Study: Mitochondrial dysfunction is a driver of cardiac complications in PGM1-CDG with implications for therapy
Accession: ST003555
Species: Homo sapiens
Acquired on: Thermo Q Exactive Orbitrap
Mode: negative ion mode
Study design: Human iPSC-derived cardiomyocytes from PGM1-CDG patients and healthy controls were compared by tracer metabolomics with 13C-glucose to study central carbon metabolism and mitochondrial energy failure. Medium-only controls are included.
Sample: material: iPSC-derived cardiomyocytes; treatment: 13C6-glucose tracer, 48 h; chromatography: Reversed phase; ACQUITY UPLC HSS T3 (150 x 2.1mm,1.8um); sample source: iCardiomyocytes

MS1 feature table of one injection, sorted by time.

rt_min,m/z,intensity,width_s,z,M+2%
11.23,132.924,4.6e6,245,-,-
11.23,174.114,1.1e6,226,-,-
11.23,136.040,8.7e5,294,-,-
11.23,176.909,7.6e5,220,-,-
11.23,158.893,6.8e5,115,-,-
11.23,174.908,5.1e5,211,-,-
11.23,173.910,4.7e5,224,-,-
11.26,130.944,1.3e7,3,-,-
11.26,119.035,6.3e6,12,-,-
11.31,352.158,4.8e6,159,-,-
11.31,162.020,7.7e5,282,-,-
11.31,390.231,6.3e5,54,1,-
11.37,101.024,8.0e6,69,-,-
11.39,87.045,1.1e7,3,-,-
11.39,119.035,5.8e6,16,-,-
11.40,96.970,1.1e7,6,-,-
11.40,230.176,6.1e5,192,-,-
11.42,204.088,1.7e6,34,-,-
11.44,118.030,8.1e5,300,-,-
11.44,168.067,5.7e5,203,-,-
11.45,130.944,1.4e7,9,-,-
11.45,155.002,9.3e6,12,-,-
11.45,116.921,4.2e6,15,-,-
11.45,159.122,5.0e5,223,-,-
11.47,87.045,1.2e7,8,-,-
11.49,100.934,6.6e6,24,-,-
11.49,234.135,2.0e6,174,-,-
11.50,232.979,7.0e5,181,-,-
11.51,101.024,1.1e7,3,-,-
11.54,87.045,1.4e7,5,-,-
11.59,87.045,1.5e7,4,-,-
11.61,103.040,1.7e7,9,-,-
11.61,155.002,8.8e6,5,-,-
11.61,153.019,8.5e5,33,-,-
11.62,116.921,3.7e6,7,-,-
11.64,172.958,3.1e6,198,-,-
11.65,119.035,5.2e6,17,-,-
11.71,101.024,1.5e7,10,-,-
11.73,100.934,6.5e6,6,-,-
11.74,155.002,8.7e6,4,-,-
11.74,195.044,7.6e5,15,-,-
11.78,100.934,6.9e6,20,-,-
11.79,130.944,1.4e7,23,-,-
11.79,133.924,5.6e5,243,-,-
11.81,156.067,1.7e6,49,-,-
11.86,103.040,1.3e7,8,-,-
11.86,155.002,8.7e6,4,-,-
11.86,117.056,5.2e6,72,1,-
11.86,116.921,4.3e6,132,-,-
11.90,184.062,5.7e5,33,-,-
11.92,155.002,8.1e6,5,-,-
11.96,233.103,4.7e5,77,-,-
11.97,103.040,9.9e6,3,-,-
11.97,211.022,4.9e5,52,-,-
12.02,130.944,1.4e7,6,-,-
12.02,155.002,8.0e6,3,-,-
12.02,318.028,8.1e5,16,-,-
12.03,219.107,5.3e6,15,1,-
12.03,300.106,1.7e6,15,1,-
12.03,159.066,9.6e5,21,-,-
12.03,437.214,9.3e5,11,1,-
12.03,146.082,5.1e5,16,-,-
12.09,100.934,6.6e6,6,-,-
12.14,200.166,1.6e6,103,-,-
12.15,130.944,1.4e7,12,-,-
12.15,155.002,8.1e6,9,-,-
12.15,227.041,7.0e5,118,-,-
12.17,353.161,6.3e5,157,-,-
12.19,155.002,7.7e6,5,-,-
12.22,100.934,6.7e6,6,-,-
12.22,171.066,1.2e6,45,-,-
12.26,87.009,1.6e7,3,-,-
12.26,158.119,5.5e6,136,-,-
12.27,346.055,1.2e6,16,-,-
12.27,351.072,9.7e5,13,-,-
12.27,113.061,5.3e5,134,-,-
12.31,130.944,1.4e7,2,-,-
12.31,141.056,8.5e5,54,-,-
12.32,100.934,6.8e6,12,-,-
12.32,128.950,7.9e5,245,-,-
12.32,132.943,4.9e5,239,-,-
12.33,218.140,9.7e6,207,-,-
12.35,130.944,1.4e7,7,-,-
12.35,212.075,9.6e6,106,-,-
12.35,188.093,1.2e6,50,1,-
12.35,187.061,5.6e5,107,-,-
12.38,99.045,3.9e6,33,-,-
12.39,183.027,2.9e6,61,-,-
12.40,141.056,8.8e5,6,-,-
12.42,119.035,5.4e6,37,-,-
12.42,219.143,1.1e6,173,-,-
12.51,130.944,1.3e7,8,-,-
12.51,147.066,2.9e6,57,1,-
12.51,202.072,6.1e5,38,-,-
12.52,141.056,8.7e5,2,-,-
12.54,147.030,5.9e5,7,-,-
12.55,103.040,7.8e6,42,-,-
12.55,100.934,6.1e6,5,-,-
12.60,178.051,4.8e6,14,1,29
12.61,130.944,1.2e7,6,-,-
